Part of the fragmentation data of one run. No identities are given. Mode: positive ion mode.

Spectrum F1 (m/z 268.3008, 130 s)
Mass:
154.076; 180.102; 181.133; 209.129; 210.131; 226.155; 227.158
Abundance:
3.0; 2.6; 8.4; 100.0; 15.6; 24.5; 7.1

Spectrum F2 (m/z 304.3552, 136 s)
Mass:
172.112; 175.088; 199.121; 200.107; 203.082; 217.133; 218.136; 244.144; 245.128; 246.132; 259.153; 262.152; 287.151
Abundance:
5.1; 6.3; 2.5; 8.8; 3.1; 39.0; 7.6; 3.9; 100.0; 12.8; 4.7; 2.4; 5.1

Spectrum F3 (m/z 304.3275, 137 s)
Mass:
175.087; 200.108; 216.148; 217.134; 218.137; 244.147; 245.129; 246.132; 259.154; 287.150
Abundance:
3.8; 7.9; 3.1; 31.3; 6.1; 3.5; 100.0; 16.7; 1.6; 9.6

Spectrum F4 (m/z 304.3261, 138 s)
Mass:
172.114; 175.086; 200.107; 217.134; 218.137; 244.145; 245.128; 246.132; 259.155; 261.123; 287.151
Abundance:
2.7; 6.9; 12.1; 27.9; 2.7; 5.9; 100.0; 14.0; 4.1; 5.7; 12.8

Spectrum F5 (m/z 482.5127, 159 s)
Mass:
173.093; 174.098; 185.166; 195.114; 213.160; 262.118; 270.145; 271.147; 272.149; 284.161; 359.192; 366.198; 375.716; 385.198; 406.223; 443.218; 463.227; 468.279
Abundance:
14.8; 3.7; 7.6; 3.8; 4.3; 4.4; 100.0; 16.9; 2.9; 2.8; 2.7; 2.7; 3.0; 2.4; 2.7; 2.3; 2.3; 3.4

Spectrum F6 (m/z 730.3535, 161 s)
Mass:
147.168; 255.145; 269.139; 270.144; 296.126; 330.694; 412.730; 431.191; 478.257; 482.295; 487.221; 487.780; 488.282; 494.758; 519.287; 536.274; 537.274; 565.271; 730.350
Abundance:
3.7; 8.6; 2.4; 2.4; 2.4; 2.8; 2.8; 2.9; 5.1; 2.5; 2.9; 3.1; 4.5; 2.5; 2.5; 3.3; 3.1; 2.5; 100.0

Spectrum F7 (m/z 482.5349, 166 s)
Mass:
173.093; 174.096; 185.167; 213.161; 225.125; 229.098; 270.145; 271.148; 366.202
Abundance:
21.2; 2.6; 5.2; 6.1; 2.8; 3.4; 100.0; 18.3; 2.6

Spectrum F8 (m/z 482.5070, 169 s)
Mass:
173.092; 174.092; 211.110; 213.162; 222.126; 233.141; 270.109; 270.144; 271.148; 314.171; 365.221; 385.200; 385.452; 409.211; 409.748; 448.229; 456.240
Abundance:
12.1; 3.1; 4.3; 5.6; 3.6; 4.1; 4.8; 100.0; 17.3; 4.0; 4.3; 4.0; 3.6; 4.2; 2.9; 4.0; 3.0

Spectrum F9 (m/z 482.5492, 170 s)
Mass:
173.093; 185.163; 213.160; 225.122; 270.145; 271.148; 272.151; 334.172; 348.179; 385.451; 415.180; 443.706; 464.227; 466.242; 479.258; 480.264
Abundance:
22.9; 5.3; 5.9; 6.2; 100.0; 19.3; 4.3; 3.7; 4.0; 10.3; 4.2; 4.7; 4.0; 4.2; 4.6; 4.9

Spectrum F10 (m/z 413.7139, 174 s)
Mass:
159.093; 175.119; 176.082; 181.099; 185.103; 187.089; 195.075; 204.078; 213.089; 221.104; 222.106; 235.120; 237.135; 249.098; 250.103; 253.131; 254.160; 255.145; 267.111; 272.172; 274.170; 285.165; 286.188; 303.142; 303.214; 314.207; 337.196; 348.169; 365.193; 383.239; 400.265; 401.268
Abundance:
13.5; 8.8; 12.2; 5.3; 9.2; 6.4; 11.7; 6.7; 6.5; 100.0; 11.7; 6.2; 12.9; 53.5; 11.2; 9.1; 11.3; 7.6; 7.6; 51.8; 6.7; 10.6; 13.7; 10.0; 7.3; 5.6; 12.6; 6.7; 26.0; 16.7; 46.1; 17.3

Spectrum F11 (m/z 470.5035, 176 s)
Mass:
175.120; 197.129; 198.134; 212.110; 225.122; 226.120; 228.170; 231.127; 244.131; 244.165; 246.181; 247.183; 250.158; 255.110; 260.197; 263.140; 296.196; 300.192; 329.175; 332.700; 341.182; 394.214; 413.713; 414.178; 414.219; 414.726; 424.207; 424.247; 441.223; 468.289
Abundance:
11.7; 51.4; 13.5; 11.7; 20.2; 13.5; 13.5; 12.6; 19.7; 16.7; 100.0; 32.6; 13.5; 12.6; 38.8; 12.8; 18.8; 12.2; 12.6; 13.3; 14.5; 20.4; 29.1; 11.7; 26.1; 18.1; 12.2; 14.2; 14.7; 12.4

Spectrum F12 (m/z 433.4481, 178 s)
Mass:
166.087; 181.097; 206.092; 208.107; 209.092; 210.095; 223.119; 226.119; 227.102; 240.146; 241.146; 244.131; 245.128; 251.114; 252.098; 252.116; 262.153; 263.139; 268.140; 269.125; 270.128; 286.151; 287.153; 288.134; 288.155; 291.134; 305.160; 306.163; 328.167; 373.185; 374.170; 375.175; 391.195; 399.166; 416.190
Abundance:
4.4; 3.8; 1.8; 2.0; 14.1; 1.6; 3.9; 3.1; 3.8; 7.3; 1.5; 1.1; 1.0; 13.7; 1.5; 2.3; 1.8; 3.0; 16.2; 5.1; 1.2; 100.0; 15.7; 1.3; 1.8; 1.7; 10.9; 3.2; 1.4; 1.8; 3.6; 1.3; 1.3; 1.5; 3.0

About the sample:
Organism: Sorangium cellulosum
MS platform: maXis 4G
Extract: culture extract
Method: SPL-MS2
Strain: So ceGT47
Medium: H medium
Study: Sorangium cellulosum So ce38 and So ceGT47, various media, auto-MS2 and SPL-MS2
Tags: myxobacteria, Sorangium cellulosum, SPL-MS2
Repository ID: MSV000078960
